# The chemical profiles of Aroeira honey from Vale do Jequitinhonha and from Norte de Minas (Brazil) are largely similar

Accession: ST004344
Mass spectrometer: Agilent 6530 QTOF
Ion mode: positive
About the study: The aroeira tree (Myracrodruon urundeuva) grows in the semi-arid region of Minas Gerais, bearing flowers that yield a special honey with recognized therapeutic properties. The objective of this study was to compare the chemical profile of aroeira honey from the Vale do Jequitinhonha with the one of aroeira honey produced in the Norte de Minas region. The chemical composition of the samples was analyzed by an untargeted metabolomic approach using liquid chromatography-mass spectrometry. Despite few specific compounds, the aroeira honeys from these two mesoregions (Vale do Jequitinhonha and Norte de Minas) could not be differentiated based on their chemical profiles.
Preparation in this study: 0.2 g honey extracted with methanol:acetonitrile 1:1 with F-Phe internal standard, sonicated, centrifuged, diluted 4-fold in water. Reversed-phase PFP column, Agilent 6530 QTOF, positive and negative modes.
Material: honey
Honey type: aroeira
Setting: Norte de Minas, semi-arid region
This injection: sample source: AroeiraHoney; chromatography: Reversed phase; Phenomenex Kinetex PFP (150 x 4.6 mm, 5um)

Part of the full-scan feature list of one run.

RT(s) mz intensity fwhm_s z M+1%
533 721.051 1.2e3 4 - -
533 210.987 1.1e3 4 - -
534 186.148 1.9e3 6 - -
534 353.303 1.7e3 63 - -
534 154.523 1.4e3 5 - -
534 240.980 1.2e3 4 - -
534 294.031 1.1e3 4 - -
534 285.000 1.1e3 5 - -
534 118.981 3.3e3 8 - -
534 287.110 2.0e3 13 - -
534 136.050 1.7e3 8 - -
534 261.129 1.6e3 15 - -
534 355.131 1.1e3 5 - -
534 414.166 1.1e3 5 - -
534 170.072 1.1e3 6 - -
535 143.072 2.4e3 4 - -
535 223.001 2.2e3 7 - -
535 238.981 2.1e3 7 - -
535 117.070 2.0e3 5 - -
535 195.091 1.7e3 4 - -
535 365.105 1.6e3 8 - -
535 513.159 2.0e3 4 1 32
535 115.054 1.3e3 4 - -
535 217.105 1.3e3 7 - -
535 399.130 1.3e3 13 - -
536 267.120 4.2e3 4 - -
536 195.094 2.0e3 5 - -
536 175.122 1.5e3 7 - -
537 120.081 3.0e3 5 - -
537 343.131 1.5e3 4 - -
537 317.109 1.2e3 4 - -
538 299.103 3.4e3 5 1 34
538 327.203 3.0e3 4 - -
538 133.065 2.1e3 5 - -
538 257.093 1.5e3 4 - -
538 106.066 5.0e3 8 - -
538 151.076 2.1e3 7 - -
538 259.117 1.1e3 5 - -
538 332.150 1.1e3 4 - -
539 128.050 2.0e3 5 - -
539 105.070 1.7e3 13 - -
539 264.124 2.4e3 6 - -
539 351.132 2.3e3 4 - -
539 281.047 1.1e3 5 - -
540 117.058 3.2e3 8 - -
540 118.065 3.0e3 8 - -
540 351.136 2.5e3 5 - -
540 104.050 1.5e3 5 - -
540 153.128 4.5e3 5 - -
540 218.118 3.2e3 7 - -
540 107.085 3.2e3 5 - -
540 409.155 2.1e3 5 - -
540 597.295 1.9e3 3 - -
540 325.073 1.6e3 4 - -
540 255.092 1.5e3 5 - -
540 108.081 1.4e3 34 - -
540 387.166 1.2e3 8 - -
540 462.247 1.2e3 3 - -
540 253.049 1.1e3 3 - -
541 257.125 2.8e3 3 - -
541 195.157 2.7e3 5 - -
541 435.235 2.4e3 5 1 47
541 461.243 2.2e3 3 - -
541 453.210 1.9e3 3 - -
541 480.256 1.6e3 6 - -
541 247.096 1.3e3 5 - -
541 467.201 1.3e3 4 - -
541 136.117 1.1e3 3 - -
541 127.006 1.1e3 5 - -
541 137.964 1.1e3 15 - -
541 209.085 2.3e3 3 - -
541 130.193 1.9e3 7 - -
541 161.095 1.2e3 4 - -
541 321.034 1.1e3 4 - -
542 239.126 3.4e3 4 - -
542 261.112 3.0e3 4 - -
542 333.145 3.9e3 7 1 30
542 225.110 3.1e3 6 - -
542 303.105 2.4e3 4 - -
542 334.108 1.7e3 31 - -
542 167.034 1.7e3 24 - -
542 281.135 1.6e3 4 - -
542 123.117 1.5e3 9 - -
542 111.082 1.1e3 4 - -
542 449.197 1.1e3 4 - -
543 271.084 2.7e3 4 - -
543 133.101 1.8e3 9 - -
543 336.110 1.4e3 5 - -
544 363.162 2.7e3 4 1 26
544 245.136 2.1e3 14 - -
544 329.115 1.2e3 8 - -
544 138.964 1.0e3 3 - -
544 299.103 4.8e3 5 1 21
544 285.161 2.2e3 5 - -
544 112.958 1.5e3 5 - -
545 381.143 2.5e3 9 - -
545 149.059 1.6e3 5 - -
545 267.064 1.2e3 9 - -
545 116.931 1.1e3 15 - -
546 118.919 3.6e3 19 - -
546 275.146 2.6e3 6 - -
546 161.060 2.2e3 24 - -
546 284.104 2.0e3 3 - -
546 265.024 1.4e3 7 - -
546 276.159 2.5e3 4 - -
546 167.107 1.8e3 5 - -
546 215.124 1.4e3 7 - -
546 257.130 1.1e3 4 - -
547 195.093 1.8e3 5 - -
547 407.181 1.3e3 5 - -
547 149.095 1.3e3 8 - -
547 170.996 1.2e3 16 - -
547 383.127 1.2e3 6 - -
547 267.121 2.4e3 4 - -
547 359.130 1.7e3 5 - -
547 134.894 1.1e3 4 - -
548 267.119 2.8e3 6 - -
548 371.168 1.7e3 6 - -
548 305.152 1.6e3 4 - -
548 372.159 1.6e3 6 - -
548 357.117 1.5e3 4 - -
548 366.116 1.1e3 3 - -
548 347.086 1.5e3 8 - -
548 215.128 1.4e3 3 - -
548 227.083 1.3e3 3 - -
549 179.070 1.7e3 7 - -
549 343.138 1.2e3 5 - -
549 223.095 3.2e3 4 - -
549 379.153 2.3e3 6 - -
549 309.125 1.9e3 6 - -
549 176.986 1.6e3 5 - -
549 377.143 1.6e3 4 - -
549 463.174 1.5e3 10 - -
549 120.954 1.2e3 10 - -
550 325.273 1.2e3 16 - -
550 121.029 3.8e3 7 - -
550 329.173 3.7e3 3 1 26
550 297.240 2.8e3 4 - -
550 123.117 1.6e3 11 - -
550 133.101 1.4e3 12 - -
550 489.281 1.1e3 5 - -
551 541.224 3.9e3 5 1 30
551 449.195 2.9e3 4 1 26
551 105.070 2.6e3 9 - -
551 553.265 1.9e3 4 - -
551 551.253 1.7e3 4 1 45
551 120.086 1.5e3 5 - -
551 363.113 1.2e3 5 - -
551 105.040 1.2e3 8 - -
551 247.095 5.0e3 6 1 25
551 597.295 3.5e3 4 1 35
551 245.066 2.3e3 3 - -
551 108.085 1.9e3 4 - -
551 439.234 1.7e3 5 - -
551 409.154 1.6e3 4 - -
551 365.125 1.5e3 3 - -
551 399.259 1.4e3 6 - -
551 124.992 1.3e3 5 - -
551 443.137 1.3e3 5 - -
551 144.080 1.1e3 6 - -
551 216.124 1.0e3 7 - -
552 239.113 4.6e3 4 - -
552 415.238 4.6e3 4 1 33
552 387.169 4.5e3 5 - -
552 109.102 4.2e3 6 - -
552 191.075 3.8e3 4 - -
552 431.209 3.7e3 3 - -
552 253.053 2.9e3 4 - -
552 225.057 2.3e3 4 - -
552 393.122 2.2e3 5 - -
552 102.128 2.2e3 8 - -
552 119.086 2.2e3 7 - -
552 543.107 2.0e3 4 - -
552 223.064 1.8e3 6 - -
552 245.101 1.6e3 6 - -
552 581.266 1.6e3 4 1 54
552 290.091 1.6e3 4 - -
552 470.189 1.5e3 4 - -
552 577.090 1.5e3 3 - -
552 237.080 1.5e3 5 - -
552 151.044 1.4e3 3 - -
552 253.128 1.3e3 5 - -
552 139.006 1.3e3 9 - -
552 325.028 1.3e3 4 - -
552 547.129 1.2e3 4 - -
552 123.012 1.1e3 4 - -
552 383.029 1.1e3 4 - -
552 511.170 4.5e3 3 - -
552 199.118 4.4e3 4 - -
552 143.002 3.8e3 4 - -
552 227.096 3.6e3 4 - -
552 111.081 3.6e3 4 - -
552 243.023 2.9e3 4 - -
552 565.109 2.9e3 3 - -
552 571.144 2.3e3 3 - -
552 541.112 2.1e3 3 - -
552 193.108 2.1e3 3 - -
552 111.011 2.0e3 5 - -
552 309.094 2.0e3 5 - -
552 267.062 2.0e3 10 - -
552 261.130 1.7e3 7 - -
552 321.093 1.7e3 6 - -
552 457.205 1.6e3 3 - -
552 401.252 1.5e3 4 - -
552 289.128 1.5e3 5 - -
552 527.232 1.5e3 4 - -
552 497.236 1.4e3 4 - -
552 533.264 1.3e3 4 - -
552 365.228 1.3e3 3 - -
552 277.095 1.2e3 4 - -
552 305.054 1.1e3 4 - -
552 128.143 1.1e3 8 - -
553 255.091 5.0e3 5 - -
553 271.066 4.2e3 5 - -
553 221.102 2.4e3 4 - -
553 227.055 1.6e3 3 - -
553 248.095 1.4e3 6 - -
553 119.016 1.3e3 4 - -
553 323.107 1.3e3 5 - -
553 421.255 1.2e3 3 - -
553 371.175 2.6e3 5 - -
553 383.299 1.9e3 5 - -
553 314.132 1.2e3 4 - -
553 125.028 1.2e3 6 - -
554 211.087 2.6e3 4 - -
554 123.099 2.0e3 13 - -
554 465.187 1.7e3 5 - -
554 318.110 1.9e3 5 - -
554 170.997 1.1e3 5 - -
555 147.056 4.2e3 5 - -
555 381.142 2.7e3 3 - -
555 308.131 2.1e3 6 - -
555 121.102 1.2e3 13 - -
555 411.199 1.2e3 4 - -
555 257.101 2.5e3 4 - -
555 264.122 1.0e3 3 - -
556 258.113 1.6e3 3 - -
556 167.105 1.4e3 6 - -
556 193.142 2.1e3 5 - -
556 228.103 2.0e3 6 - -
556 345.145 1.3e3 5 - -
556 353.110 1.1e3 4 - -
556 132.102 1.1e3 14 - -
557 271.086 3.5e3 5 - -
557 287.103 2.5e3 4 - -
557 255.110 1.2e3 9 - -
557 411.163 2.9e3 5 1 26
557 336.108 2.0e3 6 - -
557 261.052 1.6e3 4 - -
557 441.296 1.5e3 11 - -
558 289.163 3.4e3 6 - -
558 169.078 2.0e3 6 - -
558 319.172 2.0e3 6 - -
558 111.092 1.1e3 13 - -
558 215.083 3.8e3 5 - -
558 210.118 2.8e3 7 - -
558 273.185 1.2e3 8 - -
558 178.084 1.2e3 3 - -
558 234.149 1.1e3 15 - -
558 429.241 1.1e3 16 - -
558 124.038 1.1e3 7 - -
559 381.141 2.3e3 4 - -
559 441.802 1.5e3 26 - -
559 116.931 1.4e3 12 - -
559 152.982 1.3e3 7 - -
559 141.037 1.1e3 13 - -
559 363.117 1.1e3 6 - -
559 349.182 1.1e3 23 - -
559 309.123 1.1e3 7 - -
560 337.091 2.3e3 8 - -
561 389.176 2.9e3 6 - -
561 284.112 2.3e3 9 - -
561 317.115 1.4e3 23 - -
561 267.064 1.2e3 8 - -
561 123.045 1.8e3 7 - -
561 399.127 1.6e3 17 - -
561 169.074 1.5e3 4 - -
561 289.124 1.5e3 11 - -
561 303.100 1.3e3 3 - -
561 346.090 1.2e3 5 - -
561 172.060 1.1e3 7 - -
561 335.129 1.1e3 4 - -
562 249.025 3.8e3 5 - -
562 251.017 3.0e3 4 - -
562 439.159 2.8e3 4 - -
562 623.046 2.1e3 3 - -
562 217.100 1.9e3 5 - -
562 257.131 1.3e3 14 - -
562 309.023 1.3e3 3 - -
562 421.021 4.2e3 4 1 22
562 153.029 4.1e3 4 - -
562 351.132 3.0e3 2 - -
562 385.052 3.0e3 4 1 38
562 427.040 3.0e3 4 - -
562 175.007 2.2e3 5 - -
562 316.974 2.0e3 5 - -
562 275.997 1.9e3 5 - -
562 177.995 1.9e3 4 - -
562 137.058 1.8e3 12 - -
562 629.062 1.8e3 3 - -
562 111.044 1.8e3 11 - -
562 587.076 1.7e3 4 - -
562 441.299 1.6e3 24 - -
562 327.056 1.6e3 3 - -
562 547.200 1.5e3 6 - -
562 250.028 1.4e3 5 - -
562 163.979 1.4e3 5 - -
562 110.069 1.2e3 7 - -
562 240.986 1.1e3 6 - -
563 379.101 4.4e3 4 - -
563 381.119 4.0e3 5 - -
563 286.202 3.0e3 5 - -
563 204.011 2.6e3 5 - -
563 147.984 2.4e3 4 - -
563 105.045 2.3e3 3 - -
563 395.076 2.0e3 3 - -
563 300.996 2.0e3 6 - -
563 365.101 1.5e3 4 - -
563 108.055 1.4e3 6 - -
563 394.302 1.2e3 15 - -
563 174.058 1.1e3 7 - -
563 244.047 2.3e3 5 - -
563 163.978 2.1e3 5 - -
563 172.063 1.8e3 6 - -
563 372.159 1.4e3 9 - -
563 430.150 1.4e3 9 - -
563 260.023 1.2e3 7 - -
564 343.136 2.2e3 6 - -
564 425.159 1.5e3 2 - -
564 151.077 1.3e3 21 - -
564 150.093 1.2e3 3 - -
564 329.112 1.1e3 6 - -
564 371.168 2.7e3 5 - -
564 244.941 1.8e3 3 - -
564 229.099 1.3e3 6 - -
564 170.996 1.2e3 65 - -
564 216.124 1.1e3 15 - -
565 463.172 1.8e3 21 - -
565 289.125 1.3e3 6 - -
565 126.949 1.0e3 12 - -
565 371.227 2.8e3 5 1 20
565 345.150 1.7e3 19 - -
566 335.097 1.3e3 8 - -
566 345.213 1.2e3 4 - -
567 369.149 1.1e3 7 - -
567 176.071 2.9e3 5 - -
567 290.102 1.4e3 5 - -
568 270.087 1.3e3 4 - -
568 127.073 1.3e3 28 - -
568 215.126 4.9e3 17 - -
568 161.056 1.5e3 4 - -
568 305.155 1.4e3 20 - -
568 183.091 1.0e3 4 - -
569 302.139 4.9e3 23 - -
569 185.108 2.4e3 5 - -
569 137.963 1.4e3 14 - -
569 269.129 3.8e3 4 - -
569 244.941 2.1e3 12 - -
569 265.021 1.7e3 7 - -
569 289.158 1.4e3 4 - -
569 201.124 1.2e3 8 - -
569 149.096 1.2e3 8 - -
570 303.136 2.5e3 24 - -
570 382.144 1.1e3 4 - -
570 120.954 1.1e3 8 - -
570 392.286 1.1e3 8 - -
570 334.114 3.0e3 4 - -
570 407.187 3.0e3 4 - -
570 267.120 2.0e3 6 - -
570 425.157 1.8e3 4 - -
570 207.138 1.5e3 5 - -
570 289.123 1.2e3 7 - -
570 335.104 1.2e3 3 - -
571 267.063 1.5e3 8 - -
571 345.145 1.1e3 6 - -
571 411.158 1.6e3 5 - -
571 148.039 1.3e3 3 - -
571 112.956 1.3e3 28 - -
571 315.157 1.1e3 12 - -
571 245.133 1.1e3 7 - -
572 158.060 3.6e3 5 - -
572 120.907 1.1e3 12 - -
572 361.123 1.1e3 5 1 34
572 188.071 3.6e3 5 1 22
572 245.130 1.7e3 4 - -
572 136.047 1.3e3 8 - -
573 274.118 3.6e3 3 - -
573 138.965 1.2e3 13 - -
573 179.070 1.1e3 17 - -
573 278.141 1.0e3 3 - -
574 337.091 3.6e3 7 1 24
574 113.963 1.9e3 6 - -
574 109.065 4.9e3 5 - -
574 243.112 1.5e3 4 - -
575 234.148 1.5e3 10 - -
575 172.040 1.3e3 8 - -
575 152.070 4.2e3 5 - -
575 121.029 2.6e3 44 - -
575 123.080 2.5e3 13 - -
575 120.045 1.8e3 7 - -
